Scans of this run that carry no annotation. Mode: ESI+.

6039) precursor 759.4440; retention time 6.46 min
- dominant (50-100%): 759.4481
- minor (0-10%): 68.9629	110.8722	184.0965	191.0835	227.1727	281.0731	282.0612	321.3239	355.0722	370.9497	430.0769	439.5217	483.4794	492.8568	493.8994	494.6805	496.7958	499.1259	503.1088	504.1590	504.7556	505.1377	507.2309	508.2569	508.7291	520.2045	545.5889	548.7941	554.8057	574.0872	604.4921	618.3260	634.3500	647.3354	757.0758

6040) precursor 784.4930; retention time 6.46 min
- dominant (50-100%): 784.4962
- intermediate (10-50%): 759.4481
- minor (0-10%): 70.0655	79.9708	82.8760	129.1012	144.1593	155.1048	240.1425	248.1331	326.9307	329.0432	342.2198	344.9812	349.0810	373.1481	446.7550	449.4205	453.2810	455.6959	470.3166	547.1492	563.9697	576.2106	600.0809	602.7933	674.1423	689.8835	719.1645	731.8911	732.2143	734.6997	747.4279	759.2893	759.8819	782.0615

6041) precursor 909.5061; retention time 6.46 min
- dominant (50-100%): 909.5067
- intermediate (10-50%): 784.4962
- minor (0-10%): 323.9467	396.0656	428.2311	476.1191	484.9917	490.9554	528.6881	535.7170	553.5750	596.3239	649.1388	649.5291	651.0773	653.8163	656.5502	656.8744	657.3355	660.1309	661.5291	662.9757	664.6377	666.7081	667.4595	670.2763	725.3549	763.4658	765.2919	782.0340	784.9174	822.3930	824.4134	834.0858	891.4948	907.6215

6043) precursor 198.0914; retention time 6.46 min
- dominant (50-100%): 98.9804
- intermediate (10-50%): 82.0541	83.0667	84.9758	107.0712	110.0598	124.0874	125.0552	126.9830	128.8411	128.9480	131.1436	131.9544	132.9523	134.1005	135.1098	136.1163	138.0612	139.9534	141.0546	146.0826	146.9859	148.1229	148.8901	150.0723	151.0138	153.0672	163.0630	163.8500	164.0192	164.9185	165.8891	166.1010	167.1477	171.0807	171.8388

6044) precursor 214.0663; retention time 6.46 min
- dominant (50-100%): 70.0655	95.0630
- intermediate (10-50%): 43.0175	56.9673	59.0501	60.0457	71.0701	82.9809	84.0817	98.9762	111.0573	117.0817	128.1465	133.1744	135.0575	136.0622	137.0755	137.9770	138.1124	140.0299	140.9962	141.9925	143.0377	145.8330	150.0723	152.0985	153.0411	153.8437	153.9640	155.9987	160.8097	162.0042	173.8732	187.0986	189.9835	191.2253

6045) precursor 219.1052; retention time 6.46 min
- dominant (50-100%): 44.0495	84.0469
- intermediate (10-50%): 82.0656	85.0315	98.9776	102.0576	130.0515	148.0681
- minor (0-10%): 42.0342	56.0513	56.9662	67.9999	70.0667	71.0595	74.0267	88.0766	90.0541	93.0215	96.0467	104.0434	110.0657	128.0781	131.0342	136.9225	139.1499	140.0848	143.1016	146.0673	149.9982	150.1480	150.8342	156.0742	156.8776	159.0537	166.0593	176.1451

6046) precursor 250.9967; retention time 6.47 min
- dominant (50-100%): 223.9834
- intermediate (10-50%): 59.0534	70.0667	84.0482	130.0547	152.0691	196.9737
- minor (0-10%): 48.0561	56.0513	69.0411	72.0808	85.0315	86.0584	88.0172	98.0625	98.9804	102.0590	104.0707	109.0126	124.0811	126.0614	128.0765	133.0220	134.0403	135.0885	142.0327	143.9350	147.0626	148.0510	170.0840	173.9695	188.0957	191.1320	193.8285	216.1159	250.9993

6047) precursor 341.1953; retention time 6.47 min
- dominant (50-100%): 244.1357
- intermediate (10-50%): 43.9973	70.0643	76.0291	81.0287	84.0443	85.0134	110.0746	115.0589	116.0666	122.0264	123.0033	128.0527	129.1060	130.0483	132.0529	136.0622	145.1278	147.0813	149.8382	168.2050	172.0452	181.0639	193.1209	193.9773	195.0592	196.9461	198.8440	207.0097	207.9997	210.0742	213.1264	214.9666	223.9939	226.1169	227.1134

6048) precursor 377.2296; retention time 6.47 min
- dominant (50-100%): 175.1244	377.2314
- intermediate (10-50%): 60.0609	70.0631	74.0593	84.0830	112.0875	116.0727	130.0884	158.1034	203.1176	259.1489	269.1344	298.1646	315.1840	333.2014	359.2181	360.1990
- minor (0-10%): 131.0792	147.0796	157.1030	159.0644	165.9869	182.0998	185.1009	187.0506	193.1404	196.0615	199.0859	200.0865	202.1353	209.1098	212.1550	213.1141	216.0353	234.0983

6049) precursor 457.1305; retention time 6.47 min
- dominant (50-100%): 359.1462	439.1240
- intermediate (10-50%): 63.9570	67.9652	70.0678	99.0447	112.0801	114.1157	117.0513	129.1076	130.0884	140.9945	147.8493	149.0634	155.0470	156.0830	157.1048	162.0167	169.1012	171.0825	184.0412	195.1829	198.0402	200.1422	220.0383	243.1004	244.1687	264.0153	280.6915	282.1910	315.1840	341.1443	377.2232	396.1103	414.1222	430.8701

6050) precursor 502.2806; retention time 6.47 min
- dominant (50-100%): 502.2769
- intermediate (10-50%): 155.0313	169.0993	251.1151	260.1816	368.0348	369.0412	415.2039	434.2196
- minor (0-10%): 100.0388	110.0805	115.0906	129.0709	151.0587	159.0714	183.0246	227.1092	243.0938	245.1733	246.1270	252.9066	258.0980	259.1602	269.1091	276.0325	281.9502	323.0292	324.0479	326.1536	338.0237	344.1672	350.0243	357.1754	373.2024	387.1578	391.4030

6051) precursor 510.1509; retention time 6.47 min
- dominant (50-100%): 136.0425	177.0340	502.2895
- intermediate (10-50%): 50.9169	86.0245	97.0118	117.8952	119.0286	121.8914	130.0579	147.0779	152.9299	185.0435	192.8242	213.0997	216.9058	228.9619	231.0570	243.0456	259.0720	260.0524	265.1011	271.0376	280.0961	302.0991	302.7492	306.0815	308.0985	346.0575	363.0934	364.1171	369.0276	381.3121	389.1292	483.8225	492.1363

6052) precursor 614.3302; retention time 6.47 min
- dominant (50-100%): 411.2415
- intermediate (10-50%): 92.1304	133.0593	146.8088	155.0908	162.0954	164.9925	213.1326	232.0600	233.0716	258.1589	262.0051	271.1116	274.0630	308.1010	355.0775	356.0925	358.0710	363.0880	388.2481	410.1052	414.2595	423.1944	439.1918	467.2585	468.0001	468.2798	485.1341	489.7137	490.8495	492.1457	493.0596	497.0401	503.8624	539.1379	596.1523

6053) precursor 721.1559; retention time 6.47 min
- dominant (50-100%): 428.0508	524.0870	542.1050
- intermediate (10-50%): 101.0718	136.0638	159.0980	214.9584	232.0707	245.0941	248.1242	300.1920	312.0382	320.1410	337.7266	374.0445	375.4048	382.0287	389.3454	410.0397	411.2244	444.1093	467.0398	495.3403	510.8074	513.2529	535.6813	553.1552	556.8169	579.5856	589.2854	614.3311	615.8403	628.4526	641.0397	664.9167	677.3353

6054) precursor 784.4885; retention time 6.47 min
- dominant (50-100%): 784.4883
- minor (0-10%): 46.9789	86.0975	120.0874	128.0877	226.0409	232.0814	240.1447	254.7583	258.1476	293.9956	297.9074	301.2618	304.0025	306.1946	310.3202	315.1865	342.1990	368.0833	428.0450	470.3227	516.2119	524.0483	528.1034	542.1050	561.9056	564.2233	572.3073	574.8080	653.3816	659.4198	686.1198	719.0477	719.4396	720.8652	721.3558

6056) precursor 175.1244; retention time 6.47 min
- dominant (50-100%): 70.0679
- intermediate (10-50%): 60.0577
- minor (0-10%): 43.0563	68.0487	71.0501	72.0833	74.0074	84.0818	88.0239	101.0197	112.0906	116.0758	129.9812	130.1046	131.9465

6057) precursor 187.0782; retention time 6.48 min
- dominant (50-100%): 70.0679	84.0457
- intermediate (10-50%): 40.9605	43.0314	44.0515	45.0476	46.0311	48.9881	49.9390	55.0552	60.0610	71.0548	72.0427	81.0288	82.0326	83.0873	85.0368	88.0226	100.0418	113.8967	116.0713	117.0287	118.0953	119.9382	121.1061	122.0638	124.0234	128.1101	129.9459	130.1078	141.0898	142.0396	146.8311	147.0287	149.0224	169.0612

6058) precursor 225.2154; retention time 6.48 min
- dominant (50-100%): 70.0667	96.0826
- intermediate (10-50%): 44.0487	58.0705	68.0475	79.0586	82.0644	82.9990	84.0483	94.0696	101.0140	105.0351	108.0917	111.0130	112.9105	113.1107	124.0234	139.1219	142.0446	146.0811	148.1419	150.8845	152.1057	154.0671	155.1890	155.8656	162.1815	165.1463	165.9962	168.8383	169.1087	183.8719	197.1140	198.0722	207.0464	207.1556

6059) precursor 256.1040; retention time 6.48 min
- dominant (50-100%): 104.1110
- intermediate (10-50%): 60.0828	86.1003	125.0066	166.0704	184.0777
- minor (0-10%): 45.0344	57.0352	58.0373	70.0691	71.0750	73.0302	81.0465	83.0028	89.0634	96.0826	98.9889	99.8984	100.0811	123.0580	124.0656	133.0919	152.8762	164.9982	167.0190	168.9881	169.0977	170.1154	172.1045	173.9790	179.0182	179.1310	188.1364	190.1291	190.8157	226.0898

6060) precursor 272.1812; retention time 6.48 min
- dominant (50-100%): 70.0667
- intermediate (10-50%): 60.0588	75.0277	83.0630	84.0470	104.1081	112.0862	116.0743	125.0726	140.0833	151.0571	153.0726	165.9907	166.9881	168.0048	175.1209	178.9918	181.9958	195.0811	213.1246	230.0672	255.1536
- minor (0-10%): 69.0669	71.0619	74.0594	76.8882	81.0352	86.1042	97.1047	98.0626	105.0768	115.0892	121.1077	143.9386	149.0756	158.1018

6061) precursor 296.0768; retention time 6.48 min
- dominant (50-100%): 46.0654	86.1003	104.1124	195.0124
- intermediate (10-50%): 42.0333	43.0572	43.9778	57.0713	59.0513	70.0667	71.0868	76.0071	87.0522	116.0758	121.0706	142.0329	146.9861	149.0258	152.9510	156.9764	175.1284	178.9956	182.9279	183.9881	196.0225	210.0847	211.0861	212.9154	214.7691	217.0676	218.0169	219.0141	220.0261	220.2179	221.9167	223.9837

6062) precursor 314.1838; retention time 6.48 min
- dominant (50-100%): 70.0656	217.1235
- intermediate (10-50%): 79.0549	79.9847	86.0351	96.0826	98.0640	107.0496	110.0792	113.0599	120.0629	136.0623	156.0815	183.0362	185.0591	185.2159	186.7837	192.0096	193.9756	194.0930	195.0065	195.2244	212.2085	213.1369	216.9578	222.0591	239.0291	243.1686	248.1157	250.1098	255.1154	268.1880	269.0910	278.0797	297.0910	301.3598

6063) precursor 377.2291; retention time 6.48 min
- dominant (50-100%): 175.1228	377.2264
- intermediate (10-50%): 70.0644	130.0966	158.0983	203.1159	259.1493	333.1967	359.2213
- minor (0-10%): 60.0556	74.0642	100.0530	112.0877	113.0733	114.1098	115.0877	116.0743	144.0819	157.0997	159.0823	164.8917	185.0954	213.1369	215.1215	217.1318	241.1413	254.1399	257.0811	270.1641	276.1823	298.1626	314.1897	315.1869	316.1707	342.1891	360.2048

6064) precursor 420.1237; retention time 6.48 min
- dominant (50-100%): 175.1228	179.0520	377.2319
- intermediate (10-50%): 43.0545	44.0496	57.0735	71.0892	72.0821	76.0243	79.0511	84.0470	115.0711	116.0683	122.0669	129.0950	130.0581	138.9910	142.0647	149.0293	152.0866	158.0965	162.0258	175.9793	182.1076	183.0172	203.1039	233.0612	244.0943	245.0746	246.1075	259.1538	270.0717	276.1823	285.1739	287.0113	308.1039

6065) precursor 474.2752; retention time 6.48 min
- dominant (50-100%): 129.1062	474.2816
- intermediate (10-50%): 230.1589	323.1786
- minor (0-10%): 70.0703	84.0792	143.1320	148.0615	156.0920	175.0837	184.0758	185.0935	186.1409	200.9605	212.1410	213.0980	216.1389	227.1158	231.7907	244.1888	253.0969	254.0973	263.1487	264.1573	270.1294	274.1541	281.0546	281.1653	282.1253	306.1040	308.1063	327.1396	327.7932	337.7193	345.2480	359.2079

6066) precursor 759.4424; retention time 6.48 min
- dominant (50-100%): 759.4375
- minor (0-10%): 42.0297	147.0679	155.8077	175.1246	179.7994	208.0101	230.1525	281.0428	308.1113	323.1736	378.1906	387.1777	393.1627	428.1939	429.1075	430.1154	474.2632	480.3087	484.5159	504.1408	516.9440	525.9780	527.3713	528.8408	532.2397	538.2710	539.3671	539.5499	540.2814	590.1974	694.0545	709.6245	715.3189	741.3247	757.0923

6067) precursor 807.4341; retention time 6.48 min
- dominant (50-100%): 807.4380
- intermediate (10-50%): 759.4375
- minor (0-10%): 184.0701	226.1215	350.8772	359.1893	395.2806	431.2529	449.2632	453.1620	503.1094	506.1307	557.2820	577.3758	583.3447	583.4567	583.8132	585.4374	586.1756	586.3117	588.7132	589.1054	592.7780	599.7684	600.3296	625.3781	630.3010	635.7144	670.3464	701.4122	759.2438	763.3697	789.3938	798.3943	798.9385	804.9042

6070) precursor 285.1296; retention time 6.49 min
- dominant (50-100%): 110.0733
- intermediate (10-50%): 207.8844
- minor (0-10%): 83.0617	151.8683	156.0832	176.0875	179.8842	194.0950	197.8843	221.1114	223.9837	267.1166	268.1075

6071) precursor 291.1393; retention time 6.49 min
- dominant (50-100%): 70.0679	110.0762	116.0743	175.1191
- intermediate (10-50%): 60.0588	71.0525	84.0470	95.0618	112.0921	115.0907	125.9874	128.0513	130.0629	131.0537	134.0486	140.0717	142.0346	144.0094	145.9367	150.0570	152.0884	153.0726	158.0947	168.0668	182.1437	185.0438	186.0833	210.0969	214.0777	216.0542	225.0935	232.0860	238.0957	256.0995	273.1173	291.1379

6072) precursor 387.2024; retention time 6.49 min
- dominant (50-100%): 70.0667	141.1048	169.0996	201.0900
- intermediate (10-50%): 90.0595	104.1095	123.0580	136.0640	155.0823	173.1033	184.0777	217.0055	290.1436	298.1432	346.0527
- minor (0-10%): 84.0445	148.0598	155.9884	157.0345	165.8260	168.1415	170.1099	181.0320	183.0800	185.0916	187.8763	209.0167	219.0994	227.0184	241.1130	243.0437	245.0152	247.0874	272.1357	283.0206	316.1657

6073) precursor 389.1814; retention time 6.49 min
- dominant (50-100%): 70.0656
- intermediate (10-50%): 71.0702	84.0792	129.1030	130.0597	141.1065	147.1190	157.0574	159.0823	171.1268	173.0959	175.1246	185.1012	187.1162	191.0721	197.1357	199.1199	201.0900	203.0958	203.8576	215.1441	240.1341	274.1937	292.1243
- minor (0-10%): 50.0562	113.0763	115.0304	116.0728	132.0934	134.0486	158.0488	169.0685	175.0056	179.0238	181.0623	183.1047

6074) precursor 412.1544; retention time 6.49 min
- dominant (50-100%): 216.0914
- intermediate (10-50%): 57.0161	76.0243	84.0470	88.0398	106.0515	114.0603	116.0153	126.0506	129.0998	130.0533	136.0820	142.0597	144.0145	145.0603	147.1242	152.0762	157.0539	158.1690	162.0294	170.0365	179.0595	185.2274	191.9122	198.0801	200.0967	206.1132	234.1072	237.1187	244.1273	245.0680	254.8102	273.0755	291.0803	389.2434	412.1574

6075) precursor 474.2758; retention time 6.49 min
- dominant (50-100%): 129.1062
- intermediate (10-50%): 70.0644	84.0818	186.1293	198.0860	212.1430	230.1610	231.1044	252.1253	263.1509	270.1294	323.1812	327.1371	341.1993	347.7043
- minor (0-10%): 74.0703	100.1177	141.0865	145.0654	156.0867	175.1265	184.0796	185.0362	213.0939	216.1038	234.0879	235.0996	236.0811	244.1690	253.0947	254.1040	256.1040	258.0193	267.0546	281.1700	287.1423

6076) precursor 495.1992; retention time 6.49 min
- dominant (50-100%): 358.1353	495.1971
- intermediate (10-50%): 243.1095	375.1575	474.2724
- minor (0-10%): 41.0577	75.0472	114.8722	123.0596	129.1126	132.0498	143.0362	147.0747	167.0989	171.1140	178.0642	185.0648	188.0516	189.9857	213.1287	225.7434	226.0306	233.0247	238.0805	244.1404	245.0790	247.0962	270.0694	270.7141	274.0960	275.0880	292.1027	310.8060	313.1145	323.1761	340.1228

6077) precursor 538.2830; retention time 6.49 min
- dominant (50-100%): 538.2874
- intermediate (10-50%): 175.1246	177.1072	216.1017	281.0569	283.0632	317.1561	358.1300	495.1877	520.2693
- minor (0-10%): 147.0611	149.0722	150.0415	156.0850	158.1071	181.0415	197.1338	198.0860	200.8688	201.1358	205.0895	206.1011	211.0024	226.0813	231.0573	243.0963	249.0330	308.1063	315.0921	321.1581	329.2043	329.8778	335.1570	341.0254	343.0371	347.0547

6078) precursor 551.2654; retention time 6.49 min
- dominant (50-100%): 551.2702
- intermediate (10-50%): 422.2184
- minor (0-10%): 72.0868	121.9691	129.0280	137.1415	148.0666	201.1259	210.8452	230.9954	243.0612	244.0548	245.0504	307.0169	336.3235	348.1683	363.8173	379.8322	386.0696	399.4464	404.2102	404.9282	409.2410	410.9001	425.4878	436.1934	461.4024	486.2312	488.2196	489.0802	501.7895	509.2339	526.0102	533.1901	534.2452	538.2971

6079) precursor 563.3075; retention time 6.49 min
- dominant (50-100%): 563.3065
- intermediate (10-50%): 86.1003	104.0565	129.1078	189.1344	246.1891	260.1547	377.2455	453.7156	545.2877	551.2768	561.5667
- minor (0-10%): 70.0679	72.0141	209.0532	212.1062	231.9640	262.9891	264.9253	277.8993	280.0165	287.0423	310.1671	318.1329	321.6872	399.0981	403.1739	408.1983	417.1570	422.2213	427.0692	427.7491	434.1382	446.2151	455.2766	464.2383

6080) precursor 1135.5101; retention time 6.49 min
- dominant (50-100%): 1135.5016
- minor (0-10%): 129.1046	129.9379	139.8838	140.0235	142.8464	187.0547	190.1059	210.0949	221.9942	246.1913	315.2992	330.0872	377.2264	433.1929	446.1795	472.2698	498.2635	541.6510	545.2319	563.1097	563.3265	597.5402	609.3574	614.3598	623.0291	624.3030	632.4127	633.3318	700.2402	805.2910	839.5142	840.2147	859.4948	859.8162	860.9664

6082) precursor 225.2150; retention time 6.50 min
- dominant (50-100%): 96.0840
- intermediate (10-50%): 61.0409	64.9172	70.0691	79.9885	82.0644	83.0003	84.0522	94.0682	98.1002	101.0084	101.9853	105.0336	107.0888	111.0026	113.1122	121.9645	134.0697	137.0675	139.1302	159.0344	180.8354	191.1109	208.1926
- minor (0-10%): 152.0728	152.9388	153.1666	155.8621	164.1580	165.0830	165.8713	165.9871	167.9520	168.8036	168.9388	169.2111

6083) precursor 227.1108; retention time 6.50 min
- dominant (50-100%): 70.0679	84.0470	116.0743
- intermediate (10-50%): 55.0208	56.8889	58.9714	83.0643	85.0045	96.0137	108.0406	110.0674	111.0500	113.0016	119.0886	121.0582	121.9939	126.0285	130.0869	136.0492	140.0002	148.0581	148.9932	153.0744	154.0741	156.0709	158.0135	159.1993	162.9574	163.0956	167.0716	168.0067	171.1030	181.0736	209.1244	210.0867	222.7696

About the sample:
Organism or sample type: Homo sapiens
Instrument: ABI Sciex 6600 TripleTOF
Study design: Untargeted metabolomics of MCF-7 breast cancer cells comparing control cells with YEATS4 knockdown cells. The study tests how this histone crotonylation reader affects fatty acid metabolism. Pooled QC samples were also run.
Genotype: wild type
Strain: MCF-7
Material: breast cancer cells
Sample: chromatography: Reversed phase; ACQUITY UPLC BEH Amide (100 x 2.1mm,1.7um)
Title: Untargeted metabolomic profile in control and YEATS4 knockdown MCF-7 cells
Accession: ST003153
